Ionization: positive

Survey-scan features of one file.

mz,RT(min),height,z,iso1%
91.053,1.02,1.2e4,-,-
220.873,1.02,1.1e4,-,-
151.034,1.02,8.4e3,-,-
231.904,1.02,7.5e3,-,-
136.075,1.03,4.9e3,-,-
255.942,1.05,7.2e3,-,-
257.979,1.07,5.3e3,-,-
264.144,1.07,4.3e3,-,-
123.040,1.08,7.2e3,-,-
151.036,1.09,4.2e3,-,-
272.933,1.10,4.4e3,-,-
128.950,1.11,1.7e4,-,-
189.007,1.11,6.6e3,-,-
158.960,1.14,7.6e3,-,-
271.151,1.15,5.4e3,-,-
255.942,1.15,8.2e3,-,-
311.124,1.16,6.2e3,1,19
130.966,1.16,1.6e4,-,-
111.008,1.23,4.7e3,-,-
218.974,1.23,4.3e3,-,-
185.113,1.24,4.7e3,-,-
231.904,1.25,5.2e3,-,-
159.968,1.26,1.0e4,-,-
218.977,1.26,4.5e3,-,-
126.990,1.26,4.2e3,-,-
255.945,1.27,8.2e3,-,-
215.092,1.27,7.5e3,-,-
195.961,1.27,5.3e3,-,-
218.148,1.30,1.2e4,-,-
185.023,1.30,5.5e3,-,-
195.961,1.30,5.2e3,-,-
218.974,1.31,4.4e3,-,-
272.933,1.31,4.7e3,-,-
231.907,1.32,5.3e3,-,-
220.023,1.33,6.0e3,-,-
279.089,1.34,6.2e3,-,-
203.034,1.35,7.8e3,-,-
185.022,1.36,5.8e3,-,-
218.151,1.36,1.1e4,-,-
185.115,1.37,5.4e3,-,-
279.092,1.38,5.7e3,-,-
231.904,1.39,5.1e3,-,-
279.089,1.41,5.5e3,-,-
176.553,1.45,4.6e3,-,-
306.080,1.46,1.8e4,-,-
284.095,1.46,9.6e3,-,-
220.999,1.46,1.2e4,-,-
322.055,1.46,6.2e3,-,-
574.160,1.47,4.2e3,1,24
353.039,1.48,1.7e4,1,18
159.027,1.48,1.3e4,-,-
284.099,1.48,1.1e4,-,-
229.152,1.48,6.5e3,1,15
371.048,1.48,6.5e3,1,19
272.936,1.48,5.0e3,-,-
119.034,1.48,4.9e3,-,-
218.974,1.51,4.3e3,-,-
141.000,1.52,2.1e4,-,-
198.940,1.52,1.8e4,-,-
77.037,1.52,1.8e4,-,-
163.026,1.52,1.3e4,-,-
100.111,1.52,1.2e4,-,-
231.907,1.52,1.1e4,-,-
220.875,1.52,9.8e3,-,-
318.871,1.52,8.4e3,-,-
259.988,1.52,7.2e3,-,-
368.843,1.52,5.9e3,-,-
216.949,1.52,5.3e3,-,-
101.949,1.52,4.8e3,-,-
255.942,1.53,8.4e3,-,-
185.023,1.53,6.1e3,-,-
129.979,1.53,4.1e3,-,-
182.984,1.53,4.1e3,-,-
255.945,1.54,7.6e3,-,-
185.115,1.55,5.5e3,-,-
218.151,1.55,1.2e4,-,-
195.965,1.57,4.8e3,-,-
112.005,1.59,5.0e3,-,-
126.991,1.59,4.6e3,-,-
255.945,1.64,8.2e3,-,-
306.657,1.66,4.3e3,-,-
111.010,1.68,4.5e3,-,-
195.961,1.69,5.0e3,-,-
160.987,1.71,1.5e4,-,-
203.033,1.72,9.5e3,-,-
162.006,1.72,4.7e3,-,-
130.016,1.72,4.2e3,-,-
118.122,1.72,1.0e4,1,8
257.975,1.73,7.4e3,-,-
128.019,1.74,2.4e4,-,-
79.018,1.74,8.0e3,-,-
187.056,1.74,5.8e3,-,-
273.954,1.75,1.4e4,-,-
290.945,1.75,8.8e3,-,-
295.679,1.76,1.2e4,2,29
220.023,1.76,7.8e3,-,-
293.074,1.77,4.5e3,-,-
134.117,1.78,1.5e4,1,7
393.192,1.78,5.2e3,2,47
123.053,1.78,9.6e3,-,-
